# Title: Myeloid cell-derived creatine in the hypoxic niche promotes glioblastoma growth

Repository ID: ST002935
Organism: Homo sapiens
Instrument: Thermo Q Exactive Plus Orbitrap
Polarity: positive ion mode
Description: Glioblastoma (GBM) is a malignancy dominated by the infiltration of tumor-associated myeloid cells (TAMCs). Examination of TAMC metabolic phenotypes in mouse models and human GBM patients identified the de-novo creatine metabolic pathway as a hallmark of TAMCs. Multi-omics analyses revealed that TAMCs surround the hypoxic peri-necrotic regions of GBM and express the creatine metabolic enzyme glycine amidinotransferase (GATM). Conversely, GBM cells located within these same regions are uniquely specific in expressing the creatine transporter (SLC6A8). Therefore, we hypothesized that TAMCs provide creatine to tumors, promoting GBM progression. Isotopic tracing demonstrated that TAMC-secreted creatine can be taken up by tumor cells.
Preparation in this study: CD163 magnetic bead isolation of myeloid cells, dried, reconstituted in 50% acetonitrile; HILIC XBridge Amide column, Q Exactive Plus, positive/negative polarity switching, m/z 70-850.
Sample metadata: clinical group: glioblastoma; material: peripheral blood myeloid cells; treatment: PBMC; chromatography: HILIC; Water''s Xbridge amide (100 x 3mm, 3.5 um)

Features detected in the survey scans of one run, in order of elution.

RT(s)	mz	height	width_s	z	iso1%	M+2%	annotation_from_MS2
744	390.082	6.5e5	14	-	-	-
744	466.977	5.2e5	16	1	14	-
744	413.046	4.9e5	14	1	15	-
744	293.081	4.2e5	14	-	-	-
745	351.151	7.9e5	12	1	9	-
745	315.068	7.0e5	14	1	19	12
745	160.060	6.9e5	16	1	10	-
745	335.038	4.5e5	12	-	-	-
747	122.081	5.4e5	442	-	-	-
749	116.071	1.4e6	46	-	-	-	C5H10NO2+
753	157.170	9.4e5	28	1	9	-	4-Amino-2,2,6,6-tetramethylpyridine, C9H20N2 [M+H]+
755	428.036	1.2e6	14	1	11	2
757	83.060	7.0e6	26	1	5	-
759	95.060	5.6e5	20	-	-	-	C5H7N2+
761	129.102	5.7e5	16	1	6	-	C6H13N2O+
763	105.042	1.8e6	80	-	-	-
767	123.055	7.0e5	28	-	-	-	C6H6N2O [M+H]+
770	64.016	1.7e6	18	-	-	-
776	83.060	6.6e6	6	-	-	-
780	116.071	1.3e6	16	-	-	-	C5H10NO2+
780	95.060	5.8e5	22	-	-	-
782	83.060	7.0e6	12	-	-	-
782	81.045	2.3e6	14	-	-	-
784	434.312	5.8e5	85	-	-	-
790	90.055	1.4e6	40	-	-	-
790	114.066	1.2e6	28	-	-	-
792	81.045	2.3e6	16	-	-	-
802	123.055	6.9e5	26	-	-	-
804	81.045	2.2e6	18	-	-	-
804	116.071	1.4e6	26	-	-	-	C5H10NO2+
804	95.060	5.4e5	8	-	-	-
808	83.060	6.1e6	8	-	-	-
812	83.060	6.9e6	18	-	-	-
812	114.066	1.3e6	22	-	-	-
812	95.060	5.2e5	20	-	-	-
818	90.055	1.3e6	8	-	-	-
824	142.026	5.0e6	40	1	2	1
824	79.990	1.5e6	14	-	-	-
826	81.045	2.2e6	20	-	-	-
826	105.042	1.4e6	70	-	-	-
830	81.045	1.9e6	8	-	-	-
832	83.060	6.6e6	8	-	-	-
832	116.071	1.4e6	18	-	-	-	C5H10NO2+
832	123.055	7.6e5	22	-	-	-	C6H7N2O+
834	90.055	1.6e6	24	-	-	-
834	114.066	1.4e6	22	-	-	-
834	508.003	7.3e5	22	1	11	4
836	83.060	6.3e6	8	-	-	-
848	81.045	2.1e6	18	-	-	-
852	83.060	6.3e6	16	-	-	-
862	81.045	2.1e6	22	-	-	-
864	83.060	6.4e6	18	-	-	-
864	116.071	1.4e6	32	-	-	-	C5H10NO2+
866	95.060	5.2e5	18	-	-	-	C5H7N2+
868	146.165	8.6e5	30	-	-	-	spermidine, C7H19N3 [M+H]+
874	83.060	5.9e6	12	-	-	-
876	114.066	1.2e6	14	-	-	-
878	81.045	1.8e6	10	-	-	-
878	123.055	7.9e5	20	-	-	-	C6H6N2O [M+H]+
884	83.060	6.2e6	10	-	-	-
884	90.055	1.4e6	16	-	-	-
886	116.071	1.3e6	24	-	-	-	C5H10NO2+
886	95.060	4.8e5	16	-	-	-
890	175.119	6.3e5	20	1	7	-	Arginine, C6H14N4O2 [M+H]+
896	95.060	4.7e5	131	-	-	-	C5H7N2+
902	146.165	1.6e6	34	-	-	-	spermidine, C7H19N3 [M+H]+
904	79.990	1.5e6	26	-	-	-
906	83.060	6.1e6	30	-	-	-
906	81.045	2.1e6	18	-	-	-
908	123.055	7.9e5	36	-	-	-	C6H7N2O+
927	83.060	6.2e6	6	-	-	-
927	90.055	1.5e6	12	-	-	-
927	79.990	1.5e6	40	-	-	-
927	116.071	1.4e6	42	-	-	-	C5H10NO2+
927	64.016	1.0e6	20	-	-	-
929	81.045	2.0e6	16	-	-	-
931	83.060	5.4e6	14	-	-	-
931	184.073	1.2e6	70	-	-	-	C5H15NO4P+
939	90.055	1.3e6	16	-	-	-
943	146.165	2.2e6	40	-	-	-	spermidine, C7H19N3 [M+H]+
945	83.060	5.9e6	48	-	-	-
945	64.016	8.9e5	10	-	-	-
951	90.055	1.4e6	18	-	-	-
951	114.066	1.2e6	16	-	-	-
951	123.055	8.0e5	16	-	-	-	C6H7N2O+
959	81.045	1.9e6	18	-	-	-
959	64.016	1.3e6	34	-	-	-
959	105.042	1.2e6	117	-	-	-
963	83.060	5.0e6	12	-	-	-
967	81.045	1.7e6	20	-	-	-
967	123.055	8.1e5	40	-	-	-	C6H6N2O [M+H]+
979	114.066	1.2e6	30	-	-	-
981	90.055	1.4e6	30	-	-	-
981	116.071	1.3e6	54	-	-	-	C5H10NO2+
981	60.045	4.6e5	376	-	-	-
987	83.060	5.4e6	24	-	-	-
989	64.016	8.4e5	50	-	-	-
989	136.062	5.9e5	54	-	-	-	C5H6N5+
1005	81.045	1.7e6	22	-	-	-
1005	114.066	1.2e6	24	-	-	-
1009	83.060	5.4e6	20	-	-	-
1011	90.055	1.4e6	36	-	-	-
1017	123.055	8.2e5	36	-	-	-	C6H7N2O+
1021	116.071	1.3e6	42	-	-	-	C5H10NO2+
1029	83.060	5.2e6	24	-	-	-
1039	79.990	1.2e6	18	-	-	-
1039	136.062	5.8e5	93	-	-	-	C5H6N5+
1041	90.055	1.3e6	52	-	-	-
1041	114.066	1.1e6	28	-	-	-
1043	64.016	7.8e5	24	-	-	-
1051	83.060	5.0e6	10	-	-	-
1051	116.071	1.2e6	16	-	-	-	C5H10NO2+
1057	123.055	8.2e5	22	-	-	-	C6H6N2O [M+H]+
1063	146.165	3.8e6	125	-	-	-	spermidine, C7H19N3 [M+H]+
1063	114.066	1.1e6	18	-	-	-
1065	116.071	1.2e6	10	-	-	-
1067	83.060	5.2e6	14	-	-	-
1067	64.016	7.5e5	18	-	-	-
1067	105.042	6.5e5	12	-	-	-
1073	123.055	7.3e5	20	-	-	-	C6H6N2O [M+H]+
1075	64.016	7.7e5	8	-	-	-
1079	83.060	5.8e6	14	-	-	-
1087	146.165	4.1e6	20	-	-	-	spermidine, C7H19N3 [M+H]+
1087	116.071	1.1e6	8	-	-	-	C5H10NO2+
1089	114.066	9.7e5	18	-	-	-
1091	83.060	6.3e6	14	-	-	-
1093	95.060	4.3e5	18	-	-	-
1095	123.055	7.1e5	12	-	-	-
1101	60.045	5.7e5	78	-	-	-
1101	95.060	4.3e5	12	-	-	-
1110	146.165	5.1e6	24	-	-	-	spermidine, C7H19N3 [M+H]+
1111	79.990	1.4e6	36	-	-	-
1111	114.066	1.0e6	14	-	-	-
1111	123.055	7.4e5	12	-	-	-
1115	83.060	6.3e6	10	-	-	-
1115	95.060	4.6e5	16	-	-	-
1121	83.060	8.0e6	18	-	-	-
1121	123.055	6.9e5	14	-	-	-	C6H7N2O+
1132	146.165	5.2e6	20	-	-	-	spermidine, C7H19N3 [M+H]+
1132	114.066	8.8e5	20	-	-	-
